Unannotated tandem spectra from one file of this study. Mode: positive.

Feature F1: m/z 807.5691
m/z (Th)|Relative
59.0610|39
83.0613|18
146.9828|6
357.1493|19
371.1646|67
581.3710|6
625.3979|8
669.4279|8
671.5221|33
685.4393|100
701.5484|14
723.4899|7
759.5787|45
782.5685|56

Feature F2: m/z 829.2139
m/z (Th)|Relative
57.0707|10
59.0610|13
102.1284|84
184.0742|100
371.1646|23
385.1802|15
665.4489|10
669.5044|18
671.5221|11
685.4393|36
709.4755|11
759.5787|18
775.5740|24
782.5685|21

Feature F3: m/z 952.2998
m/z (Th)|Relative
59.0610|13
256.2644|8
357.1493|7
371.1646|23
385.1802|15
669.5044|18
685.4393|36
759.5787|15
775.5740|24
839.7103|9
845.6172|6
877.7286|53
903.7443|100
929.2352|51

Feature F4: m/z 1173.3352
m/z (Th)|Relative
59.0610|12
357.1492|6
371.1648|22
385.1804|15
669.5049|18
685.4395|36
701.5475|7
775.5737|23
782.5691|19
839.7101|9
845.6175|7
877.7286|52
903.7443|100
929.2346|50

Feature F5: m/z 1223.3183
m/z (Th)|Relative
59.0610|12
102.1284|71
184.0742|93
371.1648|22
385.1804|14
671.5226|10
685.4395|36
709.4757|10
759.5778|17
782.5691|19
871.5794|10
877.7286|52
903.7443|100
929.2346|50

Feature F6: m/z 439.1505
m/z (Th)|Relative
59.0610|57
83.0614|20
83.0863|6
157.0844|33
357.1492|29
371.1648|100
385.1804|66

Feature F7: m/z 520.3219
m/z (Th)|Relative
69.0709|5
71.0864|74
83.0863|22
85.1020|41
164.0094|5
357.1492|100
489.3438|89
520.3278|55

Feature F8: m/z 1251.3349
m/z (Th)|Relative
80.9486|60
82.9457|13
90.0556|5
96.9226|11
148.0611|8
203.0536|23
527.1649|100
689.2197|36
851.2764|9

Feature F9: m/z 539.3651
m/z (Th)|Relative
57.0707|11
59.0610|13
83.0614|6
90.9773|13
102.1284|76
157.0844|8
158.9654|10
184.0742|100
256.2643|7
357.1492|7
371.1648|23
385.1804|16
489.3438|8
533.3702|9

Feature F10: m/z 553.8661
m/z (Th)|Relative
59.0610|76
83.0614|36
83.0863|12
86.0972|17
107.9676|23
357.1492|52
385.1804|100
476.2997|8

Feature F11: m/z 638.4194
m/z (Th)|Relative
59.0610|13
74.0970|5
83.0614|6
157.0844|8
184.0742|100
357.1492|7
371.1648|23
385.1804|16
445.3175|6
489.3438|8
533.3702|9
577.3970|9
621.4230|9

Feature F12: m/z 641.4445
m/z (Th)|Relative
57.0707|11
59.0610|13
83.0614|6
102.1284|76
157.0844|8
184.0742|100
256.2643|7
357.1492|7
371.1648|23
385.1804|16
489.3438|8
533.3702|9
577.3970|9
621.4230|9

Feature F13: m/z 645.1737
m/z (Th)|Relative
57.0707|11
59.0610|13
90.9773|13
157.0844|8
158.9654|10
184.0742|100
256.2643|7
357.1492|7
371.1648|23
385.1804|16
489.3438|8
533.3702|9
577.3970|9
621.4230|9

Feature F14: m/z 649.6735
m/z (Th)|Relative
59.0610|13
74.0970|5
83.0614|5
102.1284|76
157.0844|8
184.0742|100
357.1492|6
371.1648|23
385.1804|16
445.3175|6
489.3438|8
533.3702|9
577.3970|9
621.4230|9

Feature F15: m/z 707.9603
m/z (Th)|Relative
57.0707|11
59.0610|13
157.0844|8
184.0742|100
371.1648|23
385.1804|16
489.3438|8
533.3702|9
577.3970|9
621.4230|9
665.4494|11
669.5049|19
671.5226|8
685.4395|38

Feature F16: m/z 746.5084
m/z (Th)|Relative
59.0610|18
102.1284|100
157.0844|10
357.1492|8
371.1648|31
445.3175|8
489.3438|10
533.3702|12
577.3970|12
621.4230|12
665.4494|13
671.5226|15
701.5475|9
709.4757|14

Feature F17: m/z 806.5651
m/z (Th)|Relative
57.0707|11
59.0610|13
102.1284|76
184.0742|100
371.1648|23
385.1804|16
665.4494|11
669.5049|19
671.5226|11
685.4395|38
709.4757|11
759.5778|18
775.5737|25
782.5691|21

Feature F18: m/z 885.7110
m/z (Th)|Relative
59.0610|18
74.0970|6
102.1284|100
157.0844|10
371.1648|31
685.4395|51
701.5475|10
839.7101|12
867.7147|6
871.5794|15
877.7286|75

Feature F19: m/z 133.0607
m/z (Th)|Relative
80.9486|100
82.9457|21
96.9225|20
98.9201|6

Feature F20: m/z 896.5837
m/z (Th)|Relative
59.0610|13
102.1284|76
184.0742|100
371.1648|23
385.1804|16
669.5049|19
671.5226|11
685.4395|38
709.4757|11
759.5778|18
775.5737|25
782.5691|21
871.5794|11
877.7286|56

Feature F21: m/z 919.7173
m/z (Th)|Relative
59.0610|9
357.1492|6
371.1648|22
669.5049|18
671.5226|11
701.5475|4
759.5778|9
782.5691|18
808.5857|6
839.7101|9
845.6175|6
877.7286|53
893.7294|5
903.7443|100

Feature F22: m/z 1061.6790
m/z (Th)|Relative
59.0610|12
157.0846|7
371.1648|21
385.1803|15
669.5068|18
671.5234|10
685.4401|35
759.5782|16
775.5750|23
782.5688|19
845.6184|6
877.7283|53
903.7446|100
929.2346|48

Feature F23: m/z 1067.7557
m/z (Th)|Relative
83.0614|5
256.2646|5
357.1490|6
371.1648|21
385.1805|15
669.5077|17
685.4395|31
759.5776|12
775.5733|20
839.7104|10
845.6190|6
877.7285|52
903.7443|100
929.2347|46

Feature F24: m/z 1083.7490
m/z (Th)|Relative
60.0567|9
86.0974|6
256.2646|16
385.1805|46
581.3705|9
625.3982|10
669.4275|10
669.5077|54
685.4395|100
775.5733|62
795.2094|5
839.7104|14
841.7226|8
845.6190|21

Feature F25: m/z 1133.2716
m/z (Th)|Relative
59.0610|11
157.0846|6
158.9653|15
371.1648|21
669.5077|17
685.4395|32
701.5504|6
839.7104|9
845.6190|6
871.5781|9
877.7285|52
893.7313|5
903.7443|100
931.2330|10

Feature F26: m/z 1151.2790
m/z (Th)|Relative
59.0610|12
157.0846|6
371.1648|21
701.5504|6
839.7104|9
877.7285|52
893.7313|5
903.7443|100

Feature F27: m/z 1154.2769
m/z (Th)|Relative
59.0610|11
102.1284|60
184.0742|77
371.1648|21
385.1805|14
669.5077|26
685.4395|32
759.5776|14
775.5733|20
782.5694|18
839.7104|10
877.7285|52
903.7443|100
929.2347|45

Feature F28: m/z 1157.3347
m/z (Th)|Relative
59.0610|11
102.1284|60
184.0742|77
371.1648|21
385.1805|14
669.5077|26
685.4395|32
759.5776|14
775.5733|20
782.5694|18
839.7104|10
877.7285|52
903.7443|100
929.2347|45

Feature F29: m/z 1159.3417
m/z (Th)|Relative
59.0610|12
184.0743|91
371.1648|22
385.1803|15
669.5068|18
685.4401|37
759.5782|16
775.5750|23
782.5688|20
808.5852|8
839.7099|10
877.7283|52
903.7446|100
929.2346|49

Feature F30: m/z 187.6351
m/z (Th)|Relative
66.0201|5
68.9829|17
70.0658|8
84.0816|29
84.9604|100
155.9018|19
185.9131|8

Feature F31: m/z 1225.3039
m/z (Th)|Relative
59.0610|12
102.1284|61
157.0846|6
158.9653|15
371.1648|21
701.5504|6
839.7104|9
877.7285|52
893.7313|5
903.7443|100

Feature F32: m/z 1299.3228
m/z (Th)|Relative
59.0610|12
102.1284|61
157.0846|6
158.9653|15
371.1648|21
685.4395|23
701.5504|6
839.7104|9
871.5781|9
877.7285|52
893.7313|5
903.7443|100

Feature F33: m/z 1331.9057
m/z (Th)|Relative
64.9786|6
90.9773|100
158.9653|54
226.9529|22
581.3705|10
625.3982|11
669.4275|11
669.5077|62
713.4528|6
775.5733|70
795.2094|6
842.7288|8
845.6190|20

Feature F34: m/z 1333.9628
m/z (Th)|Relative
158.9653|33
385.1805|31
669.5077|57
759.5776|16
775.5733|43
842.7288|5
845.6190|12
891.6578|9
929.2347|100

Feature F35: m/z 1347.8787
m/z (Th)|Relative
90.9773|61
226.9529|13
256.2646|11
385.1805|32
669.5077|38
775.5733|41
845.6190|12
891.6578|9
929.2347|100
1347.8906|5

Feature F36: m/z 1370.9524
m/z (Th)|Relative
59.0610|11
83.0614|5
226.9529|6
357.1490|6
385.1805|15
669.5077|17
685.4395|32
775.5733|19
839.7104|10
845.6190|6
877.7285|51
893.7313|5
903.7443|100

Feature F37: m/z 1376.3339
m/z (Th)|Relative
59.0610|11
371.1648|21
385.1805|14
621.4231|8
669.5077|17
685.4395|31
753.5026|8
775.5733|20
782.5694|18
808.5858|8
839.7104|10
877.7285|52
903.7443|100
929.2347|45

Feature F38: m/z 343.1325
m/z (Th)|Relative
60.0567|55
83.0614|81
83.0866|27
88.0767|4
164.0096|7
256.2646|100
257.2690|7

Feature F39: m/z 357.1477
m/z (Th)|Relative
59.0610|100
83.0614|35
157.0846|53
357.1490|56

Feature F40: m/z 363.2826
m/z (Th)|Relative
59.0610|100
83.0613|32
83.0863|12
86.0972|18
146.9829|17
172.1168|18
357.1489|54

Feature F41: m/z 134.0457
m/z (Th)|Relative
80.9486|100
82.9457|22
85.0291|21
90.0556|9
96.9226|19
98.9199|6
120.0664|5

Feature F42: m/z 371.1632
m/z (Th)|Relative
59.0610|54
74.0970|17
83.0614|19
107.9676|14
146.9829|9
157.0846|29
357.1490|30
371.1648|100

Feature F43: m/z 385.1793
m/z (Th)|Relative
59.0610|66
64.9786|9
83.0614|23
357.1490|37
371.1648|100
373.1638|4
385.1805|80

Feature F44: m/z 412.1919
m/z (Th)|Relative
57.0707|11
59.0610|15
71.0862|5
74.0970|5
83.0614|5
157.0846|8
184.0742|100
256.2646|6
357.1490|8
371.1648|27
385.1805|19

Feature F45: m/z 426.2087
m/z (Th)|Relative
60.0567|14
83.0613|24
157.0846|33
256.2644|27
357.1489|30
371.1648|100
385.1803|69

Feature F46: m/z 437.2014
m/z (Th)|Relative
59.0610|13
83.0613|6
157.0846|8
184.0743|100
357.1489|7
371.1648|24
385.1803|16

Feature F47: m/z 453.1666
m/z (Th)|Relative
57.0707|11
59.0610|13
71.0863|5
74.0970|4
83.0613|4
102.1284|65
157.0846|8
184.0743|100
256.2644|6
357.1489|7
371.1648|24
385.1803|16
445.3171|6

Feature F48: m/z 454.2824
m/z (Th)|Relative
83.0866|20
85.1020|36
164.0096|6
357.1490|100

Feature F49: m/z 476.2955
m/z (Th)|Relative
58.0669|6
83.0863|22
164.0095|5
357.1489|100
445.3171|70

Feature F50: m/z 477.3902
m/z (Th)|Relative
57.0707|11
59.0610|15
74.0970|5
83.0614|5
157.0846|8
184.0742|100
256.2646|6
357.1490|8
371.1648|27
385.1805|19
445.3172|6

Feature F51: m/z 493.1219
m/z (Th)|Relative
59.0610|56
64.9786|6
83.0613|18
86.0972|10
116.0537|12
146.9829|9
157.0846|33
158.9654|43
357.1489|30
371.1648|100
385.1803|69
476.3004|4

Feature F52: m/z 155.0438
m/z (Th)|Relative
80.9486|100
82.9457|21

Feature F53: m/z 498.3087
m/z (Th)|Relative
58.0664|4
71.0862|64
83.0866|20
85.1020|36
164.0096|6
357.1490|100
489.3434|76

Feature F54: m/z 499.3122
m/z (Th)|Relative
57.0707|11
59.0610|13
71.0863|5
74.0970|4
83.0613|4
102.1284|65
157.0846|8
184.0743|100
256.2644|6
357.1489|7
371.1648|24
385.1803|16
445.3171|6
489.3437|8

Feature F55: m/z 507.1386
m/z (Th)|Relative
57.0707|11
59.0610|15
71.0862|5
74.0970|5
83.0614|5
102.1284|78
157.0846|8
184.0742|100
256.2646|6
357.1490|8
371.1648|27
385.1805|19
445.3172|6
489.3434|8

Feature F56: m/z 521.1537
m/z (Th)|Relative
59.0610|79
256.2646|34
357.1490|44
385.1805|100
476.3026|5

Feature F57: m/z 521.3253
m/z (Th)|Relative
57.0707|11
59.0610|13
71.0863|5
74.0970|4
83.0613|4
102.1284|65
157.0846|8
184.0743|100
256.2644|6
357.1489|7
371.1648|24
385.1803|16
445.3171|6
489.3437|8

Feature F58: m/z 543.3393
m/z (Th)|Relative
57.0707|11
59.0610|13
71.0863|5
74.0970|4
102.1284|65
157.0846|8
184.0743|100
256.2644|6
357.1489|7
371.1648|24
385.1803|16
445.3171|6
489.3437|8
533.3706|9

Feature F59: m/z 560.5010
m/z (Th)|Relative
59.0610|54
83.0614|19
83.0866|6
157.0846|29
256.2646|23
357.1490|30
371.1648|100
385.1805|69
498.3138|12
498.8162|5
520.3275|15
520.8284|8
542.3407|15
542.8424|8

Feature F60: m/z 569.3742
m/z (Th)|Relative
57.0707|11
59.0610|13
71.0863|5
83.0613|6
102.1284|65
157.0846|8
184.0743|100
256.2644|6
357.1489|7
371.1648|24
385.1803|16
445.3171|6
489.3437|8
533.3706|9
